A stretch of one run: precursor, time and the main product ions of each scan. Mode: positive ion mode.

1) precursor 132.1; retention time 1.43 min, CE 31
86.1 999

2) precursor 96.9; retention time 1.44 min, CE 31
55.1 999
69.1 572

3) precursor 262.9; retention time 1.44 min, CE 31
132.2 999
245.1 320
231.0 294
244.1 152
216.2 147
187.1 120
173.1 105
217.2 100
86.2 71
235.3 57
234.1 52
188.0 37
230.3 36
246.2 35
203.2 35
248.9 35
227.1 32
254.2 31
232.0 30
131.1 27
218.0 27
253.4 24
174.2 22
215.3 22
201.1 22
226.3 19
177.2 17
213.0 15

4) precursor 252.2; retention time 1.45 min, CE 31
229.2 999
234.1 791
206.0 447
136.1 317
162.1 271
243.7 176
220.7 143
192.1 106
235.2 83
130.1 61
188.2 45
207.1 35
137.1 27
163.1 21
237.1 16
132.2 16
193.2 16
230.2 14
195.1 12

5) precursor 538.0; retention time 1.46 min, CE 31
245.0 999
406.7 392
529.0 160
405.7 47
520.8 23
519.9 21
281.1 15
282.0 11
451.8 11

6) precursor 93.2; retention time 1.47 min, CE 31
75.2 999
57.1 348
65.0 109

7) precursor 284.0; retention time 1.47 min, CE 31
152.1 999

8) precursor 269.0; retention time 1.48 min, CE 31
137.2 999

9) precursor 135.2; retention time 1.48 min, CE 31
89.2 999

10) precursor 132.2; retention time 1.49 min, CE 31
86.1 999

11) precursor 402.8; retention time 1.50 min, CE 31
268.9 999
385.1 795
137.2 640
330.3 449
329.1 334
270.0 266
316.4 255
298.7 253
274.3 185
288.3 177
387.3 155
314.3 146
271.1 144
138.1 124
268.3 117
360.3 113
359.4 104
223.3 98
262.2 97
317.3 96
315.3 90
385.9 90
369.8 88
313.2 82
198.1 77
394.6 75
279.0 75
275.0 70

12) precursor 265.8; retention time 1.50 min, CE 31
191.1 999
251.1 631
132.1 472
247.1 199
192.1 197
233.9 185
219.0 161
135.2 157
248.2 150
236.9 150
250.4 93
176.0 92
220.1 82
190.1 64
222.2 61
257.1 54
238.1 52
233.0 51
223.0 50
86.1 47
122.2 45
193.0 44
206.5 33
249.1 32
201.3 31
133.1 31
202.8 27
175.1 26

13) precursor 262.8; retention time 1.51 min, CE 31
215.9 999
231.0 494
244.0 391
217.0 299
173.0 268
245.1 242
187.1 139
234.2 89
204.1 82
184.1 72
219.2 72
188.0 68
174.4 66
213.0 62
220.3 56
229.9 54
132.1 48
226.1 47
248.9 43
131.0 39
185.0 39
171.9 38
232.1 36
218.0 31
162.1 30
206.2 30
227.1 29
246.1 29

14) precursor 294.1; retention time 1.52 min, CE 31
276.2 999
248.2 11

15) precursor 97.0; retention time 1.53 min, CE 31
69.0 999
79.2 351
55.2 224
68.4 143
70.2 119

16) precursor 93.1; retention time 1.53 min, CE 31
75.1 999
57.2 127

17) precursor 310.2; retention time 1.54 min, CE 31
213.1 999
195.0 315
126.0 161
116.2 96
214.2 43
98.1 36
292.1 18
167.2 18
196.1 12

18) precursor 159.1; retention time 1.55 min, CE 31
99.2 999
100.1 670
141.2 177
117.1 107
140.5 29

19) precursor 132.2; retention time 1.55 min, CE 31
86.1 999

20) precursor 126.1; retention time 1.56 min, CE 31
109.2 999

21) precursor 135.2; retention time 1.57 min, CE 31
89.1 999
107.1 21
117.2 15

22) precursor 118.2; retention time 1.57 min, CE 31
72.1 999
100.1 85

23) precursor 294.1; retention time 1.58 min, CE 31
276.2 999

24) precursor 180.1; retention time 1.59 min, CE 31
163.2 999
137.1 946
134.1 731
180.1 620
133.2 586
162.2 579
135.2 409
110.1 249
138.2 147
151.0 124
152.2 98
132.3 83
165.0 83
161.3 56
149.0 51
145.0 49
136.3 44
144.0 31
120.2 28
148.0 27
147.1 27
121.2 27
153.0 25
123.2 20
105.1 18
164.1 14
97.1 14
124.2 13

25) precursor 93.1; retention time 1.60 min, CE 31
75.1 999
57.1 122

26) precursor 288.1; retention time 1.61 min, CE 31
270.1 999

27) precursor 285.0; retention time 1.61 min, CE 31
153.1 999

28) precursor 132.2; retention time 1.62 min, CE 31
86.1 999
114.1 20
113.1 11

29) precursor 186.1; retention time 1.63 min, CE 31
167.0 999
169.0 828
110.1 553
168.2 506
170.0 396
157.1 292
123.1 191
139.1 177
140.1 152
186.2 113
151.2 96
158.1 95
149.1 88
138.2 74
143.0 72
126.2 68
120.0 65
125.1 58
111.2 55
142.2 52
95.2 46
104.1 45
153.1 44
77.0 38
121.1 31
150.3 29
128.3 26
127.2 26

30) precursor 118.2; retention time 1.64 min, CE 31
72.1 999
100.1 39

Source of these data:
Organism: Rattus norvegicus
Mass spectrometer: Thermo Q Exactive Orbitrap
Method: positive mode, reversed phase C18-PFP
Material: brain tissue
Run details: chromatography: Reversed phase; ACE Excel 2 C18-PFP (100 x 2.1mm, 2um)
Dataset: Cocaine administration and withdrawal
